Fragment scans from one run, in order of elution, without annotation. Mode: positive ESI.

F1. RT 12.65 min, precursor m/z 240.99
67.01 : 104
70.90 : 114
84.96 : 97
102.93 : 109
118.92 : 171
122.54 : 120
124.52 : 115
130.97 : 107
132.93 : 122
134.96 : 119
134.99 : 95
136.95 : 104
146.64 : 110
147.95 : 119
148.95 : 105
154.04 : 102
159.01 : 99
162.97 : 999
163.95 : 102
164.97 : 156
170.92 : 115
173.45 : 97
174.88 : 99
180.98 : 642
183.88 : 107
183.99 : 97
187.87 : 132
190.63 : 102

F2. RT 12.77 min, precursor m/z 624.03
393.97 : 27
415.97 : 27
455.99 : 24
475.99 : 26
477.99 : 62
540.01 : 119
558.02 : 49
622.03 : 999
624.03 : 36

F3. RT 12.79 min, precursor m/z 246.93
55.30 : 96
67.34 : 107
90.91 : 112
92.91 : 109
108.09 : 122
123.01 : 181
141.00 : 183
142.00 : 115
152.92 : 127
153.90 : 999
154.00 : 112
154.07 : 96
155.89 : 346
159.00 : 215
162.46 : 135
162.98 : 202
168.92 : 601
168.99 : 131
170.91 : 348
171.90 : 619
173.90 : 239
182.05 : 103
185.01 : 98
186.93 : 492
187.00 : 135
188.92 : 117
191.92 : 111
204.93 : 154

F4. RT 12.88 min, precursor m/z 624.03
393.97 : 34
413.98 : 32
415.97 : 21
455.99 : 36
475.99 : 36
477.99 : 79
540.01 : 155
541.01 : 20
558.01 : 55
622.03 : 999
624.04 : 30

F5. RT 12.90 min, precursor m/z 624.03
289.94 : 24
393.97 : 42
413.98 : 21
415.97 : 37
455.99 : 34
475.99 : 36
477.99 : 62
540.01 : 139
541.01 : 23
558.02 : 41
622.03 : 999
624.03 : 36

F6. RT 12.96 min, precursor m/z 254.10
68.11 : 50
71.93 : 46
84.99 : 50
101.92 : 50
102.93 : 55
118.92 : 48
120.94 : 46
128.50 : 45
132.94 : 46
132.96 : 72
133.96 : 46
134.96 : 999
136.93 : 58
148.98 : 70
150.95 : 145
152.71 : 53
152.97 : 183
160.96 : 54
161.89 : 72
178.95 : 182
178.98 : 46
188.01 : 55
188.92 : 55
193.96 : 50
196.95 : 64
198.97 : 53
208.99 : 46
217.11 : 46

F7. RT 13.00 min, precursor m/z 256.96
53.25 : 26
70.41 : 25
98.98 : 26
99.09 : 30
100.91 : 24
101.93 : 49
102.93 : 37
118.92 : 41
119.93 : 54
121.92 : 25
132.94 : 49
132.96 : 42
133.91 : 24
134.89 : 26
134.96 : 999
135.96 : 69
136.95 : 109
137.95 : 29
138.95 : 25
146.96 : 28
149.00 : 27
150.95 : 140
152.97 : 216
163.88 : 38
178.89 : 30
178.95 : 95
196.91 : 26
196.96 : 55

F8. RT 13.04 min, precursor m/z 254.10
49.10 : 53
63.34 : 55
85.75 : 59
102.93 : 94
105.33 : 71
110.07 : 52
117.52 : 55
130.95 : 54
132.91 : 62
132.96 : 209
134.96 : 999
140.96 : 61
144.98 : 64
150.78 : 53
150.95 : 122
152.97 : 138
153.00 : 63
159.01 : 58
170.96 : 53
171.88 : 56
175.90 : 55
177.94 : 57
177.95 : 69
178.95 : 185
196.96 : 88
204.97 : 54
216.86 : 57
245.43 : 68

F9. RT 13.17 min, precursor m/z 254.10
84.42 : 58
91.28 : 64
97.11 : 82
102.93 : 187
110.08 : 63
119.94 : 59
132.94 : 59
132.96 : 215
133.96 : 116
134.96 : 999
135.93 : 58
140.09 : 61
145.03 : 63
150.95 : 78
151.10 : 57
151.97 : 57
152.97 : 184
160.95 : 56
173.09 : 66
174.99 : 59
177.93 : 57
178.92 : 76
178.95 : 189
186.93 : 60
196.96 : 112
197.09 : 56
216.89 : 61
231.13 : 57

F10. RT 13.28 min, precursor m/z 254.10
65.29 : 73
69.49 : 79
74.81 : 63
102.93 : 107
110.07 : 76
132.96 : 218
132.99 : 75
134.96 : 999
137.95 : 95
150.95 : 147
152.97 : 150
158.95 : 65
161.88 : 102
168.96 : 63
172.10 : 98
173.10 : 72
175.98 : 60
176.91 : 76
178.00 : 62
178.95 : 194
180.99 : 65
185.02 : 62
187.93 : 64
196.96 : 105
203.45 : 87
213.08 : 62
214.92 : 66
224.95 : 67

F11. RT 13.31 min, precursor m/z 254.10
91.86 : 55
96.21 : 53
98.97 : 53
110.09 : 52
116.01 : 69
118.93 : 52
120.94 : 80
128.24 : 63
132.96 : 65
132.99 : 59
133.96 : 51
134.96 : 999
136.96 : 51
148.97 : 58
150.95 : 149
151.96 : 50
152.97 : 226
155.05 : 49
157.01 : 50
161.89 : 66
166.92 : 56
168.96 : 49
171.08 : 63
176.91 : 62
178.95 : 222
195.92 : 50
196.95 : 187
214.00 : 56

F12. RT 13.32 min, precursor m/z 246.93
92.90 : 102
97.92 : 104
98.98 : 121
101.06 : 104
120.08 : 135
125.00 : 177
127.00 : 138
139.00 : 234
139.05 : 140
141.00 : 114
143.01 : 167
153.90 : 999
154.08 : 148
155.89 : 281
157.01 : 138
163.74 : 106
168.92 : 696
168.99 : 203
170.91 : 131
171.91 : 356
175.98 : 126
176.97 : 153
184.98 : 104
185.00 : 162
186.93 : 573
188.92 : 121
189.91 : 112
191.00 : 119

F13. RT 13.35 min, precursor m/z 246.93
96.79 : 128
98.06 : 140
98.98 : 168
103.05 : 150
116.51 : 158
117.92 : 155
123.01 : 380
124.01 : 148
141.00 : 183
141.07 : 150
142.93 : 195
143.01 : 138
149.96 : 140
151.90 : 243
152.96 : 138
153.89 : 999
155.89 : 533
167.00 : 150
168.92 : 966
168.99 : 248
170.91 : 283
171.90 : 423
172.91 : 235
185.02 : 133
186.93 : 911
187.00 : 215
187.92 : 160
188.93 : 188

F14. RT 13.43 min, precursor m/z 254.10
47.23 : 101
69.95 : 94
92.90 : 87
102.93 : 145
112.08 : 88
132.96 : 319
133.91 : 91
134.96 : 999
136.94 : 85
150.95 : 162
151.98 : 105
152.97 : 153
155.89 : 90
158.95 : 179
161.89 : 232
161.93 : 125
162.98 : 111
168.95 : 135
172.10 : 252
176.91 : 229
176.95 : 128
178.95 : 220
179.90 : 88
183.91 : 96
195.01 : 108
196.95 : 158
196.97 : 93
250.95 : 88

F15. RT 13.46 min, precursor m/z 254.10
48.11 : 61
77.26 : 65
102.93 : 91
114.05 : 62
125.89 : 67
130.11 : 63
132.94 : 70
132.96 : 194
133.96 : 106
134.96 : 999
134.98 : 66
137.05 : 61
143.96 : 61
152.97 : 134
160.88 : 126
161.89 : 239
163.89 : 106
168.93 : 64
170.96 : 62
172.10 : 165
173.13 : 73
176.91 : 64
177.97 : 61
178.91 : 96
178.95 : 87
179.90 : 70
196.99 : 70
210.15 : 61

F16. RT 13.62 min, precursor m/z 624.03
331.96 : 27
393.97 : 25
413.98 : 26
455.99 : 30
475.99 : 44
477.99 : 59
540.01 : 137
541.01 : 20
558.02 : 46
622.03 : 999
624.03 : 29

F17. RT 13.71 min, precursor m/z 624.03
311.94 : 24
331.95 : 30
351.96 : 21
393.97 : 38
413.98 : 22
415.97 : 36
475.99 : 29
477.99 : 69
540.01 : 168
541.01 : 27
558.02 : 47
622.03 : 999
624.03 : 24

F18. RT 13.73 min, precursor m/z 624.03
331.95 : 27
393.97 : 38
413.98 : 32
415.97 : 25
455.99 : 40
476.00 : 25
477.99 : 56
540.01 : 183
558.02 : 59
622.03 : 999
624.04 : 30

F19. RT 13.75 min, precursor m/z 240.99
45.26 : 124
51.42 : 155
100.08 : 144
100.89 : 100
105.06 : 97
119.95 : 128
130.81 : 97
131.09 : 97
132.96 : 113
134.96 : 234
134.98 : 157
140.95 : 102
145.96 : 99
146.01 : 100
147.95 : 126
149.05 : 108
149.96 : 111
158.08 : 250
162.97 : 999
167.04 : 121
178.94 : 97
180.95 : 113
180.99 : 459
182.97 : 108
199.00 : 210
219.09 : 110
224.04 : 117
225.86 : 113

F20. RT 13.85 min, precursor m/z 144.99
47.29 : 92
48.87 : 66
51.45 : 72
81.25 : 69
90.43 : 76
96.69 : 76
99.49 : 107
103.96 : 423
104.95 : 77
104.98 : 76
105.30 : 51
105.95 : 275
106.81 : 92
113.97 : 79
115.05 : 86
121.97 : 999
122.97 : 86
123.97 : 263
131.96 : 397
133.91 : 109
133.96 : 176
134.92 : 72
144.98 : 87

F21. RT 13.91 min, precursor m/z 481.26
137.47 : 80
149.00 : 85
151.02 : 82
155.89 : 87
162.97 : 129
171.01 : 78
172.10 : 172
175.99 : 76
181.10 : 77
212.90 : 89
214.01 : 106
254.09 : 77
261.85 : 77
266.00 : 115
285.02 : 97
287.18 : 78
296.11 : 78
310.86 : 87
318.89 : 80
327.87 : 90
336.17 : 80
348.94 : 81
379.99 : 78
386.01 : 78
408.96 : 89
417.16 : 91
455.15 : 82
481.26 : 999

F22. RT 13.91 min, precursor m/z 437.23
94.08 : 133
113.10 : 86
148.99 : 92
152.94 : 229
152.97 : 87
154.94 : 125
168.68 : 95
170.96 : 157
173.01 : 93
173.94 : 99
194.10 : 89
196.90 : 93
200.86 : 92
230.99 : 96
250.96 : 112
264.02 : 106
277.96 : 112
283.15 : 87
291.97 : 105
296.99 : 117
308.49 : 108
331.95 : 118
336.14 : 93
356.01 : 87
374.95 : 92
379.49 : 92
419.25 : 96
437.24 : 999

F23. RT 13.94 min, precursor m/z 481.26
148.99 : 97
165.00 : 104
180.98 : 122
186.12 : 103
186.93 : 146
187.13 : 110
190.93 : 99
202.14 : 106
205.93 : 115
209.47 : 117
209.92 : 101
247.95 : 103
248.01 : 103
276.41 : 124
279.82 : 106
280.87 : 101
283.03 : 112
316.48 : 110
320.00 : 139
323.07 : 130
329.03 : 117
336.97 : 108
359.24 : 205
377.72 : 119
379.22 : 103
451.87 : 126
476.07 : 112
481.26 : 999

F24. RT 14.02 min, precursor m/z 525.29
152.95 : 79
152.99 : 89
156.95 : 79
170.91 : 83
172.10 : 110
210.02 : 81
215.02 : 73
228.92 : 79
231.10 : 103
234.95 : 87
250.96 : 73
251.14 : 104
302.86 : 81
312.14 : 81
324.28 : 75
325.15 : 76
329.85 : 89
330.03 : 80
330.93 : 81
335.14 : 79
396.85 : 89
396.95 : 76
465.88 : 81
481.27 : 76
496.75 : 75
523.17 : 95
525.29 : 999
525.38 : 126

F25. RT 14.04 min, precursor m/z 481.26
96.13 : 109
103.02 : 98
158.08 : 100
159.02 : 100
161.94 : 95
172.10 : 109
175.03 : 92
185.05 : 87
186.12 : 90
219.15 : 90
225.09 : 90
231.09 : 107
237.92 : 100
267.12 : 95
281.95 : 93
283.05 : 89
299.01 : 100
311.23 : 89
319.93 : 96
323.21 : 98
339.59 : 109
341.25 : 155
341.86 : 95
360.26 : 100
398.35 : 95
464.50 : 96
481.26 : 999
481.37 : 119

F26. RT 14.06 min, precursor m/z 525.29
94.20 : 57
103.61 : 65
134.96 : 80
149.04 : 62
156.07 : 57
162.97 : 64
163.11 : 57
169.01 : 66
172.10 : 105
181.13 : 62
206.93 : 62
231.85 : 64
269.03 : 59
273.08 : 67
294.84 : 83
296.11 : 61
297.14 : 55
298.06 : 71
310.94 : 56
312.85 : 56
321.21 : 61
345.09 : 55
352.47 : 62
391.25 : 71
429.18 : 59
463.12 : 72
525.29 : 999
525.66 : 84

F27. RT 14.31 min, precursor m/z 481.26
163.02 : 70
172.10 : 206
177.06 : 72
180.92 : 95
192.99 : 73
196.98 : 68
202.97 : 68
220.93 : 84
222.99 : 83
248.86 : 73
250.15 : 97
254.10 : 80
265.03 : 84
267.08 : 83
272.14 : 72
277.14 : 72
277.17 : 91
282.96 : 87
302.99 : 87
303.14 : 79
308.15 : 72
333.94 : 83
359.16 : 82
369.19 : 90
401.52 : 75
426.18 : 86
438.25 : 91
481.26 : 999

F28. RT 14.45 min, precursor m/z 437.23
78.68 : 66
93.47 : 76
131.00 : 70
142.99 : 80
157.29 : 66
191.01 : 67
199.36 : 70
205.19 : 70
236.47 : 102
237.00 : 69
247.05 : 99
255.14 : 79
267.04 : 70
308.14 : 84
315.20 : 82
321.22 : 91
324.20 : 80
328.93 : 76
362.32 : 71
362.49 : 74
370.81 : 76
390.17 : 93
395.50 : 89
396.14 : 80
399.39 : 69
417.28 : 69
437.19 : 135
437.23 : 999

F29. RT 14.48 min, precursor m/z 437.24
78.36 : 56
121.10 : 63
173.01 : 65
179.92 : 67
182.98 : 58
193.01 : 63
216.48 : 60
220.13 : 66
234.15 : 55
235.11 : 52
239.41 : 72
240.09 : 122
251.09 : 53
253.88 : 68
257.94 : 62
270.00 : 57
272.89 : 55
279.15 : 69
298.03 : 53
299.16 : 57
309.10 : 64
339.31 : 67
347.17 : 64
372.39 : 65
417.01 : 60
437.05 : 55
437.19 : 79
437.23 : 999

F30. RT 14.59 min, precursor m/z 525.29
76.11 : 105
120.99 : 94
155.04 : 110
158.09 : 78
172.09 : 90
194.99 : 104
219.05 : 91
223.11 : 82
240.53 : 102
241.11 : 84
247.23 : 105
252.14 : 88
273.47 : 84
277.16 : 81
301.14 : 259
302.15 : 90
317.19 : 113
321.22 : 82
342.18 : 81
365.20 : 79
384.77 : 84
414.25 : 88
433.14 : 95
438.19 : 95
520.00 : 82
522.60 : 144
525.29 : 999
525.40 : 94

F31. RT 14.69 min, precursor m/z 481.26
90.68 : 76
183.08 : 62
190.16 : 84
195.07 : 60
199.98 : 64
227.02 : 60
240.09 : 72
251.26 : 69
252.13 : 59
267.10 : 64
270.64 : 70
321.25 : 65
339.20 : 72
343.23 : 98
355.03 : 63
376.17 : 68
391.16 : 62
399.14 : 62
402.36 : 67
422.23 : 60
435.47 : 63
437.24 : 92
443.40 : 66
448.41 : 66
461.44 : 109
479.25 : 74
481.26 : 999
481.36 : 88

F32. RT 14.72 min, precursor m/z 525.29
130.09 : 93
162.90 : 92
172.10 : 257
173.11 : 96
184.89 : 129
193.13 : 98
210.07 : 87
216.09 : 101
230.99 : 90
240.91 : 87
254.10 : 174
279.16 : 86
302.86 : 84
322.96 : 102
323.22 : 96
327.23 : 86
339.15 : 90
343.22 : 106
370.31 : 84
388.26 : 86
396.69 : 84
494.85 : 89
504.52 : 86
522.60 : 234
523.37 : 156
523.60 : 119
525.03 : 98
525.29 : 999

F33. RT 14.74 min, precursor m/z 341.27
62.04 : 121
96.09 : 110
102.10 : 101
111.12 : 87
122.07 : 127
125.10 : 113
166.16 : 113
181.09 : 89
186.12 : 133
193.20 : 104
203.02 : 110
214.22 : 110
217.19 : 86
231.14 : 132
239.04 : 115
240.22 : 108
241.16 : 133
254.11 : 94
255.17 : 113
284.29 : 163
296.12 : 91
320.67 : 84
323.28 : 94
339.35 : 84
341.22 : 150
341.27 : 999
341.33 : 135
341.39 : 147

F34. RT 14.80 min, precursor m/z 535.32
111.12 : 86
123.12 : 86
158.08 : 73
158.93 : 76
170.06 : 89
172.11 : 86
184.89 : 71
189.05 : 89
193.00 : 79
193.16 : 85
212.09 : 90
228.10 : 83
249.12 : 75
271.11 : 71
275.12 : 78
282.28 : 100
297.24 : 74
358.14 : 89
370.78 : 81
395.21 : 71
423.25 : 76
443.84 : 76
449.22 : 75
488.30 : 78
532.39 : 114
533.44 : 78
533.62 : 83
535.33 : 999

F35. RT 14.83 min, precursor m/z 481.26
68.20 : 59
95.09 : 62
165.10 : 52
171.11 : 63
184.89 : 68
189.02 : 56
198.11 : 68
205.12 : 52
207.14 : 62
213.00 : 51
222.15 : 53
226.06 : 51
228.27 : 52
283.27 : 56
311.24 : 54
341.20 : 51
360.02 : 53
373.94 : 51
378.19 : 51
379.17 : 59
402.18 : 56
434.18 : 56
435.33 : 75
479.29 : 56
479.35 : 76
481.26 : 999
481.33 : 76
481.42 : 54

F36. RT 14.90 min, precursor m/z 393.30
109.11 : 90
119.09 : 93
134.10 : 293
135.10 : 108
143.09 : 104
149.02 : 93
154.94 : 96
157.13 : 108
158.07 : 93
159.12 : 93
179.05 : 86
186.11 : 87
194.03 : 87
203.08 : 86
237.11 : 99
245.97 : 126
277.02 : 99
301.23 : 90
302.24 : 105
322.25 : 127
324.26 : 130
324.36 : 95
347.21 : 92
387.99 : 99
391.25 : 124
391.29 : 126
393.21 : 999
393.30 : 104

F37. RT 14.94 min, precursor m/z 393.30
95.08 : 80
97.94 : 82
109.10 : 72
116.35 : 90
121.10 : 79
133.87 : 107
134.10 : 243
137.13 : 88
149.02 : 146
151.11 : 83
154.01 : 82
158.97 : 83
165.60 : 75
167.70 : 83
188.88 : 80
191.10 : 72
191.14 : 80
201.11 : 94
216.58 : 87
273.13 : 84
282.19 : 72
293.08 : 82
310.66 : 78
313.18 : 78
358.11 : 91
391.29 : 150
393.21 : 999
393.30 : 229

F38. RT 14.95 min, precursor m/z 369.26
76.66 : 117
106.49 : 67
114.96 : 75
131.97 : 64
135.12 : 65
171.08 : 61
171.12 : 65
172.11 : 71
182.16 : 67
184.89 : 110
203.18 : 84
206.13 : 95
214.99 : 67
216.97 : 84
224.07 : 78
229.49 : 69
230.99 : 86
282.82 : 66
289.15 : 75
324.32 : 105
327.22 : 69
333.12 : 70
350.31 : 64
369.19 : 67
369.22 : 86
369.26 : 999
369.38 : 106
369.43 : 109

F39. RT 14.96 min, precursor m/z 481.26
95.08 : 52
97.10 : 56
115.13 : 58
135.12 : 58
164.15 : 50
164.97 : 57
172.10 : 100
179.08 : 51
181.95 : 53
184.11 : 55
184.89 : 55
186.15 : 62
198.97 : 50
201.04 : 55
225.14 : 55
249.15 : 52
251.20 : 49
299.14 : 49
299.19 : 54
343.22 : 78
346.99 : 55
392.39 : 53
421.22 : 54
460.54 : 49
462.43 : 59
479.25 : 71
479.40 : 56
481.26 : 999

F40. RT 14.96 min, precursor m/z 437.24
104.96 : 68
145.11 : 79
148.98 : 68
149.10 : 65
150.93 : 64
151.11 : 72
155.13 : 69
155.92 : 79
173.00 : 64
173.09 : 78
184.03 : 67
184.89 : 138
206.04 : 84
211.10 : 83
242.14 : 80
269.32 : 68
271.00 : 64
288.18 : 73
301.18 : 79
303.31 : 67
317.59 : 83
318.84 : 64
323.27 : 79
345.19 : 67
386.35 : 65
390.32 : 94
392.70 : 68
437.24 : 999

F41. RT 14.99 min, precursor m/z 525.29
87.54 : 95
126.88 : 61
129.07 : 63
152.07 : 65
154.09 : 60
162.33 : 83
182.89 : 66
184.89 : 107
205.18 : 64
228.05 : 66
242.85 : 70
252.88 : 60
257.16 : 64
284.82 : 90
294.19 : 64
302.15 : 63
309.80 : 83
360.18 : 66
386.19 : 63
401.80 : 72
416.92 : 69
522.59 : 322
523.26 : 74
523.48 : 69
523.60 : 170
525.29 : 999
525.42 : 92
525.59 : 75

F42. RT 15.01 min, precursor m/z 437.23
98.99 : 68
107.09 : 54
109.10 : 62
137.13 : 57
142.09 : 72
146.12 : 63
158.95 : 77
160.95 : 64
162.97 : 55
168.95 : 59
169.10 : 49
172.10 : 55
184.89 : 174
199.96 : 56
242.85 : 52
251.92 : 52
267.12 : 51
276.93 : 60
295.14 : 54
317.02 : 65
353.58 : 80
361.23 : 55
390.35 : 52
394.23 : 50
419.35 : 66
437.24 : 999
437.32 : 54
437.36 : 53

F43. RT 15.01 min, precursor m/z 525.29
76.22 : 48
90.63 : 49
110.11 : 53
147.11 : 57
173.62 : 66
184.89 : 69
185.15 : 59
214.07 : 47
241.11 : 50
252.88 : 104
259.06 : 53
269.87 : 70
285.18 : 47
293.69 : 49
293.93 : 59
310.28 : 47
326.79 : 58
345.88 : 51
347.28 : 47
350.11 : 59
360.97 : 59
430.36 : 50
447.23 : 59
477.31 : 47
522.59 : 120
523.41 : 53
523.60 : 112
525.29 : 999

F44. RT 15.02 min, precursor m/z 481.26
75.81 : 60
107.07 : 57
149.16 : 79
176.06 : 62
179.18 : 66
184.89 : 93
191.02 : 77
194.08 : 63
208.02 : 58
212.05 : 57
220.14 : 64
242.85 : 59
244.89 : 56
254.10 : 110
265.16 : 64
280.15 : 64
282.28 : 58
282.94 : 66
297.82 : 57
343.21 : 90
346.80 : 67
357.14 : 59
362.35 : 56
408.07 : 79
435.28 : 105
479.05 : 62
479.29 : 68
481.26 : 999

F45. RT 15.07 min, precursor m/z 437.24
86.47 : 79
91.20 : 60
105.08 : 70
113.06 : 60
123.08 : 79
125.09 : 67
125.14 : 61
133.02 : 69
135.98 : 78
155.15 : 67
162.98 : 66
180.14 : 78
184.16 : 81
184.89 : 217
184.99 : 82
199.15 : 64
207.03 : 72
208.93 : 60
232.90 : 65
252.88 : 116
278.12 : 64
378.20 : 86
396.41 : 69
406.81 : 65
415.23 : 62
425.98 : 74
435.23 : 82
437.24 : 999

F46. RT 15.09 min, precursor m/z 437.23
109.11 : 90
130.88 : 79
142.06 : 81
149.13 : 79
160.95 : 83
162.91 : 104
168.95 : 87
169.00 : 83
184.89 : 280
189.17 : 100
199.96 : 76
220.18 : 76
231.82 : 96
259.16 : 83
268.13 : 81
303.18 : 99
331.34 : 94
337.32 : 76
347.20 : 87
348.99 : 76
349.19 : 90
351.16 : 86
356.30 : 77
356.84 : 91
380.38 : 103
384.33 : 83
396.43 : 84
437.24 : 999

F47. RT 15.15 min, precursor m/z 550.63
97.80 : 75
129.91 : 65
135.05 : 61
158.08 : 64
170.08 : 63
184.89 : 123
185.88 : 66
231.49 : 74
240.01 : 76
289.08 : 79
349.28 : 72
353.23 : 81
366.80 : 76
382.16 : 65
397.32 : 71
417.37 : 64
417.76 : 65
434.98 : 72
463.21 : 69
481.26 : 134
502.39 : 65
505.55 : 65
547.38 : 83
547.41 : 63
550.49 : 70
550.57 : 79
550.63 : 999
550.71 : 106

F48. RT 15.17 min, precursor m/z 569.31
107.97 : 125
113.03 : 121
159.12 : 148
163.15 : 118
184.89 : 200
205.16 : 114
255.10 : 121
258.17 : 130
264.28 : 114
268.11 : 125
284.30 : 173
284.81 : 132
287.12 : 109
294.87 : 130
311.29 : 127
317.20 : 134
368.02 : 114
385.23 : 112
407.29 : 130
422.74 : 155
433.33 : 112
481.28 : 164
566.47 : 114
567.38 : 162
567.62 : 134
569.32 : 999
569.38 : 173
569.45 : 216

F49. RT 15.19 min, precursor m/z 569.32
90.98 : 103
130.09 : 91
133.09 : 117
142.97 : 113
158.08 : 99
163.00 : 157
186.10 : 98
197.22 : 113
254.10 : 150
277.22 : 117
284.81 : 98
298.15 : 92
311.32 : 94
313.21 : 98
328.23 : 103
331.31 : 96
331.76 : 91
338.96 : 103
349.87 : 92
371.25 : 94
404.76 : 99
430.18 : 106
523.27 : 103
566.41 : 96
566.57 : 96
566.69 : 92
567.29 : 92
569.32 : 999

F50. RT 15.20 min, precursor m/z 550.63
118.51 : 102
184.89 : 130
185.14 : 88
194.08 : 87
214.08 : 88
238.23 : 88
240.08 : 84
249.13 : 98
266.47 : 84
270.07 : 92
275.90 : 85
285.28 : 105
295.32 : 87
297.32 : 90
313.20 : 116
344.22 : 84
345.29 : 85
366.13 : 98
394.97 : 82
395.79 : 96
450.15 : 84
451.35 : 85
467.22 : 82
481.27 : 161
481.37 : 104
482.28 : 84
550.53 : 136
550.63 : 999

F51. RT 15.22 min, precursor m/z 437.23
97.10 : 55
132.16 : 54
134.95 : 58
155.00 : 57
158.95 : 138
161.02 : 54
167.12 : 74
168.94 : 88
174.91 : 57
184.89 : 110
184.92 : 128
191.01 : 60
195.39 : 60
202.12 : 52
203.04 : 53
203.10 : 52
205.07 : 54
205.19 : 60
213.02 : 64
215.07 : 53
233.96 : 54
256.08 : 60
299.21 : 58
316.17 : 61
322.67 : 73
419.99 : 61
435.21 : 53
437.23 : 999

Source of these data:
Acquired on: maXis
Sample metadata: run type: blank
Dataset: Cave Bacteria Metabolic Profiling
